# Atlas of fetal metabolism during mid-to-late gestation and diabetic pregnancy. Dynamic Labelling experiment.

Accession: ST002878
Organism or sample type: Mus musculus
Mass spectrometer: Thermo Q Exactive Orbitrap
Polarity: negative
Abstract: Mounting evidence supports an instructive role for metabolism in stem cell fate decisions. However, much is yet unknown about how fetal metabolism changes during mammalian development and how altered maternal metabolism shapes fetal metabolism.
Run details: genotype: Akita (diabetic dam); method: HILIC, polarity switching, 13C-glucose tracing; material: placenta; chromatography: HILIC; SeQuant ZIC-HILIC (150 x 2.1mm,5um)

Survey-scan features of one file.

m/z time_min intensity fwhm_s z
96.0552 18.63 9.1e3 72 -
248.0785 18.63 8.1e3 30 -
343.0619 18.63 7.9e3 43 -
456.8249 18.63 6.9e3 26 -
420.8531 18.68 8.3e3 30 -
279.9053 18.68 7.3e3 26 -
208.9331 18.74 3.8e4 86 -
380.8731 18.74 7.7e3 69 -
548.8275 18.74 7.6e3 16 -
392.8328 18.79 2.2e4 505 -
210.9302 18.79 1.7e4 86 -
386.8456 18.79 1.3e4 249 -
146.9858 18.79 9.6e3 56 -
252.9507 18.79 9.3e3 23 -
240.9486 18.79 8.9e3 26 -
286.9107 18.85 1.6e4 86 -
150.0003 18.85 9.2e3 63 -
118.0074 18.90 1.6e5 454 -
316.8811 18.90 2.6e4 441 -
220.9473 18.90 1.3e4 398 -
190.0606 18.90 1.0e4 36 -
147.0547 18.90 9.9e3 46 -
269.2111 18.90 9.7e3 99 -
159.0294 18.90 8.5e3 33 -
234.9559 18.96 9.1e3 26 -
536.7817 18.96 8.9e3 49 -
180.0399 18.96 7.4e3 33 -
219.9384 19.01 7.9e3 20 -
652.7575 19.07 1.3e4 365 -
208.0964 19.07 9.5e3 82 -
416.8302 19.12 1.2e4 225 -
574.7801 19.12 8.8e3 20 -
259.9195 19.18 8.8e3 43 -
354.9017 19.23 1.9e4 371 -
370.8502 19.23 1.9e4 462 -
548.8274 19.23 1.2e4 98 -
525.9706 19.23 1.1e4 128 -
182.9870 19.23 8.8e3 23 -
156.9478 19.23 8.6e3 79 -
415.8431 19.29 1.7e4 505 -
547.9526 19.29 1.6e4 432 -
310.8842 19.29 1.2e4 175 -
740.8033 19.29 9.5e3 33 -
466.8666 19.34 2.0e4 91 -
192.0216 19.34 1.6e4 210 -
233.9353 19.34 1.3e4 388 -
237.8699 19.34 1.0e4 68 -
116.0701 19.34 7.7e3 33 -
448.8689 19.39 3.9e4 321 -
358.8908 19.39 1.0e4 105 -
183.1011 19.39 8.2e3 62 -
251.9459 19.45 4.2e4 385 1
296.8737 19.45 3.0e4 492 -
156.9546 19.45 1.7e4 92 -
274.8792 19.45 1.2e4 39 -
125.0956 19.45 1.0e4 56 -
185.0449 19.45 9.3e3 59 -
248.0785 19.45 9.3e3 23 -
330.9199 19.50 4.9e4 362 -
330.8581 19.50 2.3e4 371 -
312.1708 19.50 2.0e4 856 -
198.9652 19.50 1.7e4 345 -
352.8401 19.50 1.7e4 449 -
94.9946 19.50 1.3e4 62 -
484.8772 19.56 7.8e4 88 1
408.8971 19.56 7.4e4 121 -
111.0072 19.56 2.9e4 255 -
492.8604 19.56 1.1e4 115 -
103.0385 19.56 9.4e3 124 -
292.8737 19.56 8.3e3 23 -
156.9624 19.56 8.1e3 53 -
392.8615 19.61 7.8e4 478 -
214.9251 19.61 2.3e4 378 -
662.8258 19.61 1.6e4 302 -
507.9603 19.61 1.2e4 331 -
570.8091 19.61 1.1e4 115 -
252.9433 19.67 2.9e4 384 -
470.8509 19.67 1.9e4 282 -
510.8733 19.67 1.6e4 154 -
644.8150 19.67 1.6e4 246 -
469.9758 19.67 1.0e4 141 -
191.0182 19.72 1.3e5 223 -
329.9230 19.72 7.1e4 371 -
566.8378 19.72 3.7e4 328 -
430.8580 19.72 2.5e4 239 -
486.8742 19.72 1.6e4 78 -
238.8687 19.72 1.2e4 376 -
343.0618 19.72 1.1e4 85 -
193.0249 19.72 9.5e3 49 -
130.0857 19.72 9.3e3 43 -
378.8556 19.72 8.9e3 26 -
139.0054 19.78 1.3e5 555 -
388.8900 19.78 5.4e4 131 1
352.8815 19.78 2.7e4 269 -
156.9546 19.78 1.6e4 75 -
430.8168 19.78 1.4e4 387 -
334.8837 19.78 1.2e4 239 -
260.1280 19.78 1.0e4 26 -
229.0708 19.78 8.8e3 59 -
310.9131 19.83 5.2e4 355 -
270.8923 19.83 2.1e4 352 -
411.0877 19.83 1.9e4 124 -
432.8964 19.83 1.8e4 368 -
562.8541 19.83 1.3e4 69 -
409.8968 19.83 1.2e4 85 -
110.0708 19.83 1.0e4 137 -
370.8917 19.89 3.4e4 298 -
412.8607 19.89 1.4e4 428 -
291.1987 19.89 1.4e4 629 -
277.1831 19.89 1.3e4 651 -
276.9426 19.89 1.3e4 349 -
458.8499 19.89 1.0e4 257 -
171.9588 19.89 1.0e4 124 -
232.9357 19.94 1.3e5 401 -
332.8950 19.94 4.1e4 442 -
88.9865 19.94 1.4e4 118 -
166.0469 19.94 1.3e4 253 -
354.9196 19.94 1.2e4 342 -
567.8377 19.94 1.2e4 46 -
195.0500 19.94 9.8e3 42 -
274.8908 19.99 1.6e4 308 -
315.8838 20.05 4.0e4 471 -
574.7803 20.05 1.0e4 33 -
292.9151 20.10 4.9e4 295 -
488.8609 20.10 2.9e4 335 -
255.9174 20.10 2.8e4 461 -
392.8740 20.10 1.9e4 282 -
436.8675 20.10 1.3e4 429 -
124.9898 20.10 1.1e4 347 -
182.9870 20.10 9.3e3 32 -
526.8456 20.16 2.5e4 232 -
630.7756 20.16 2.2e4 355 -
410.8838 20.16 2.1e4 312 -
398.8388 20.21 1.2e4 32 -
172.9910 20.26 1.0e4 98 -
366.8494 20.32 1.6e4 391 -
394.8580 20.32 1.1e4 141 -
183.0658 20.32 1.1e4 147 -
176.0814 20.32 9.4e3 36 -
132.0286 20.32 8.9e3 154 -
374.8508 20.37 1.2e4 386 -
224.9145 20.37 9.2e3 49 -
230.0668 20.37 9.2e3 23 -
276.9251 20.43 1.6e4 265 -
310.8842 20.43 9.2e3 23 -
99.0549 20.43 9.0e3 26 -
198.9481 20.43 8.8e3 23 -
120.0439 20.43 8.0e3 23 -
232.9480 20.48 3.6e4 288 -
174.9655 20.48 1.6e4 391 -
155.9577 20.54 3.3e4 404 -
254.9301 20.54 2.9e4 321 -
552.7990 20.54 2.1e4 345 -
146.9858 20.54 1.1e4 88 -
260.9277 20.54 1.0e4 92 -
460.8417 20.54 9.5e3 46 -
221.0666 20.54 8.6e3 26 -
356.8738 20.54 8.5e3 26 -
76.9809 20.59 2.0e4 338 -
416.8302 20.59 1.0e4 55 -
233.9229 20.59 9.1e3 72 -
161.0816 20.59 8.7e3 23 -
173.9683 20.64 2.1e4 364 -
199.0961 20.64 1.4e4 765 -
292.8736 20.64 1.0e4 13 -
208.9331 20.70 2.2e4 102 -
209.0666 20.75 9.4e3 19 -
71.0123 20.81 1.2e4 39 -
182.9869 20.81 1.0e4 42 -
244.0826 20.81 9.7e3 72 -
525.9706 20.81 9.4e3 23 -
414.8559 20.86 1.5e4 341 -
430.8172 20.86 1.0e4 79 -
214.9375 20.91 1.2e4 236 -
198.9481 20.97 1.1e4 23 -
210.9302 20.97 9.9e3 43 -
514.8143 20.97 9.5e3 56 -
156.1014 20.97 8.2e3 20 -
496.8027 20.97 8.0e3 36 -
155.1061 21.02 1.0e4 154 -
103.0385 21.02 1.0e4 36 -
469.9757 21.02 9.5e3 75 -
96.9957 21.08 2.3e4 351 -
332.9073 21.13 1.8e4 318 -
350.8684 21.13 9.5e3 30 -
170.0806 21.19 1.8e4 641 -
124.0057 21.19 1.3e4 85 -
386.8459 21.19 1.0e4 53 -
168.0762 21.19 9.4e3 23 -
260.1280 21.19 8.8e3 26 -
205.1582 21.19 8.1e3 62 -
125.0956 21.25 9.0e3 62 -
132.0286 21.25 8.8e3 69 -
394.8580 21.30 9.0e3 40 -
212.0920 21.30 8.4e3 36 -
166.0454 21.36 1.8e4 515 -
574.7805 21.41 1.2e4 59 -
454.8354 21.41 1.2e4 56 -
569.9348 21.41 1.2e4 183 -
397.8361 21.41 1.1e4 79 -
252.9508 21.41 1.0e4 63 -
241.2160 21.41 9.7e3 63 -
177.0905 21.47 8.5e3 20 -
156.9548 21.52 1.7e4 36 -
130.0857 21.52 9.9e3 36 -
269.2475 21.57 1.1e4 46 -
356.8637 21.57 1.0e4 36 -
525.9708 21.57 9.8e3 49 -
447.9940 21.63 1.9e4 378 -
103.0385 21.63 1.0e4 65 -
548.8273 21.63 8.8e3 33 -
374.8509 21.68 1.0e4 20 -
94.0074 21.74 2.6e4 275 -
492.8329 21.79 2.3e4 334 -
94.9823 21.79 2.0e4 82 -
432.8538 21.79 1.1e4 23 -
226.0719 21.85 8.8e3 23 -
154.9705 21.90 9.9e4 298 -
343.0618 21.90 1.0e4 29 -
166.0469 21.96 1.1e4 30 -
106.0475 21.96 8.7e3 20 -
156.9547 22.01 1.7e4 59 -
169.0855 22.01 1.4e4 779 -
437.8250 22.01 1.1e4 65 -
288.0691 22.06 2.1e4 222 -
262.1436 22.06 1.3e4 249 -
161.0816 22.06 9.3e3 20 -
215.0916 22.17 1.1e4 295 -
248.0782 22.17 1.0e4 36 -
194.9631 22.23 2.6e4 301 -
338.8631 22.23 9.5e3 23 -
206.0557 22.23 9.4e3 26 -
207.0509 22.28 1.3e4 69 -
376.8585 22.34 9.7e4 525 -
224.9144 22.34 1.2e4 45 -
358.8467 22.34 1.1e4 72 -
294.9103 22.39 7.7e4 468 -
398.8387 22.39 1.6e4 78 -
156.9550 22.39 1.3e4 33 -
397.8359 22.39 1.3e4 26 -
460.8408 22.39 1.2e4 30 -
123.0296 22.39 1.1e4 78 -
181.0604 22.39 1.1e4 180 -
88.0024 22.39 1.0e4 16 -
116.0701 22.39 8.5e3 26 -
204.0875 22.39 8.4e3 26 -
276.8998 22.44 4.9e4 465 -
316.8918 22.50 5.4e4 43 -
416.8515 22.50 3.4e4 39 -
139.0132 22.50 2.1e4 150 -
240.1420 22.50 1.8e4 378 -
294.9223 22.50 1.5e4 298 -
442.8302 22.50 1.1e4 26 -
181.0715 22.50 1.1e4 65 -
411.8300 22.50 1.1e4 16 -
260.9279 22.50 1.0e4 33 -
207.1125 22.50 9.3e3 26 -
188.0449 22.50 9.1e3 29 -
382.8635 22.55 5.2e4 29 -
342.8709 22.55 3.5e4 33 -
343.8687 22.55 3.0e4 19 -
290.8871 22.55 1.9e4 19 -
482.8221 22.61 4.3e4 26 -
100.0388 22.61 4.2e4 183 -
300.9152 22.61 3.6e4 33 -
396.8501 22.61 2.5e4 16 -
322.8908 22.61 2.0e4 13 -
366.8863 22.61 1.6e4 16 -
422.8556 22.61 1.3e4 23 -
522.8149 22.61 1.3e4 16 -
464.8100 22.61 1.3e4 23 -
355.8768 22.66 4.4e4 23 -
448.8345 22.66 3.4e4 20 -
340.9074 22.66 2.6e4 43 -
136.9898 22.66 2.5e4 285 -
363.8650 22.66 2.4e4 20 -
449.8330 22.66 2.1e4 13 -
588.7859 22.66 2.1e4 16 -
375.8719 22.66 2.0e4 13 -
570.7749 22.66 1.5e4 13 -
436.8398 22.66 1.1e4 19 -
372.8914 22.72 4.9e4 63 -
406.8790 22.72 3.0e4 20 -
488.8263 22.72 2.8e4 33 -
280.9410 22.72 2.4e4 56 -
452.8353 22.72 2.2e4 30 -
127.0384 22.72 1.5e4 245 -
109.0279 22.72 1.3e4 118 -
174.0292 22.72 1.0e4 26 -
166.0469 22.72 9.8e3 26 -
113.0340 22.77 1.2e5 144 -
100.0024 22.77 5.6e4 20 -
126.0292 22.77 4.8e4 118 -
478.8552 22.77 3.3e4 16 -
456.8324 22.77 3.0e4 20 -
408.8557 22.77 2.9e4 33 -
438.8629 22.77 2.6e4 53 -
129.0289 22.77 2.4e4 85 -
412.8838 22.77 2.3e4 20 -
594.7901 22.77 2.0e4 13 -
346.9124 22.77 1.8e4 16 -
338.8825 22.77 1.8e4 16 -
124.0135 22.77 1.4e4 69 -
76.0025 22.77 1.4e4 46 -
154.0242 22.77 1.3e4 88 -
168.0762 22.77 1.2e4 72 -
141.0289 22.83 5.5e4 125 -
155.0445 22.83 3.8e4 115 -
94.0283 22.83 3.6e4 141 -
112.0024 22.83 2.8e4 69 -
124.0387 22.83 2.8e4 160 -
84.0076 22.83 2.5e4 114 -
94.0031 22.83 2.3e4 42 -
391.8654 22.83 2.1e4 43 -
72.9916 22.83 2.1e4 118 -
646.7806 22.83 2.0e4 36 -
99.0548 22.83 1.7e4 88 -
125.0340 22.88 2.0e5 125 -
665.7755 22.88 1.9e5 13 -
86.0232 22.88 1.9e5 131 -
579.8075 22.88 1.7e5 13 1
685.7714 22.88 1.7e5 13 -
110.0344 22.88 1.6e5 144 -
111.0184 22.88 1.6e5 141 -
137.0340 22.88 1.5e5 154 -
82.0283 22.88 1.5e5 144 -
121.0391 22.88 1.5e5 144 -
108.0187 22.88 1.4e5 141 -
163.0608 22.88 1.4e5 186 -
92.0239 22.88 1.3e5 141 -
97.0392 22.88 1.2e5 128 -
99.0184 22.88 1.2e5 125 -
738.7535 22.88 1.2e5 20 -
123.0183 22.88 1.1e5 131 -
175.0609 22.88 1.1e5 167 -
152.0449 22.88 1.1e5 131 -
96.0075 22.88 1.1e5 128 -
164.0449 22.88 1.1e5 128 -
150.0292 22.88 1.0e5 85 -
114.0181 22.88 8.8e4 167 -
166.0602 22.88 8.6e4 170 -
160.0499 22.88 8.4e4 151 -
139.0496 22.88 8.3e4 157 -
81.0443 22.88 7.7e4 183 -
127.0496 22.88 7.7e4 186 -
161.0453 22.88 7.4e4 98 -
844.7175 22.88 7.2e4 20 -
112.0388 22.88 6.9e4 170 -
110.0232 22.88 6.9e4 190 -
120.0187 22.88 6.9e4 82 -
178.0606 22.88 6.7e4 141 -
151.0496 22.88 5.8e4 131 -
526.8258 22.88 5.6e4 20 -
970.6775 22.88 5.3e4 17 -
179.0557 22.88 5.2e4 160 -
193.0715 22.88 4.6e4 118 -
633.2914 22.88 3.9e4 20 -
115.0497 22.88 3.8e4 121 -
248.0786 22.88 2.7e4 20 -
143.0446 22.88 2.4e4 115 -
404.8698 22.88 2.3e4 30 -
130.0493 22.88 1.7e4 785 -
138.0544 22.88 1.5e4 262 -
107.0347 22.93 2.0e5 272 -
130.0394 22.93 1.6e5 173 -
120.0551 22.93 1.6e5 193 -
80.9636 22.93 1.5e5 141 -
145.0504 22.93 1.5e5 209 -
119.0234 22.93 1.4e5 92 -
150.0656 22.93 1.4e5 196 -
124.0500 22.93 1.3e5 173 -
118.0394 22.93 1.2e5 206 -
123.0547 22.93 1.2e5 222 -
133.0391 22.93 1.1e5 128 -
200.9558 22.93 1.0e5 63 -
149.0452 22.93 9.8e4 115 -
146.0343 22.93 9.8e4 141 -
121.0503 22.93 9.5e4 272 -
131.0348 22.93 9.4e4 173 -
133.0503 22.93 9.4e4 176 -
162.0656 22.93 9.4e4 167 -
72.0076 22.93 8.7e4 85 -
187.0609 22.93 8.2e4 167 -
163.9618 22.93 8.0e4 16 -
189.0766 22.93 7.7e4 186 -
202.9510 22.93 7.6e4 37 -
135.0547 22.93 7.2e4 121 -
159.0660 22.93 7.0e4 212 -
173.0453 22.93 6.6e4 196 -
116.0238 22.93 6.3e4 141 -
108.0551 22.93 6.0e4 65 -
147.0660 22.93 5.9e4 186 -
149.0340 22.93 5.6e4 118 -
82.0395 22.93 5.6e4 173 -
111.0548 22.93 5.5e4 108 -
144.0550 22.93 5.5e4 23 -
138.0656 22.93 5.2e4 209 -
177.0766 22.93 5.1e4 170 -
201.0765 22.93 4.9e4 128 -
277.1829 22.93 4.8e4 16 -
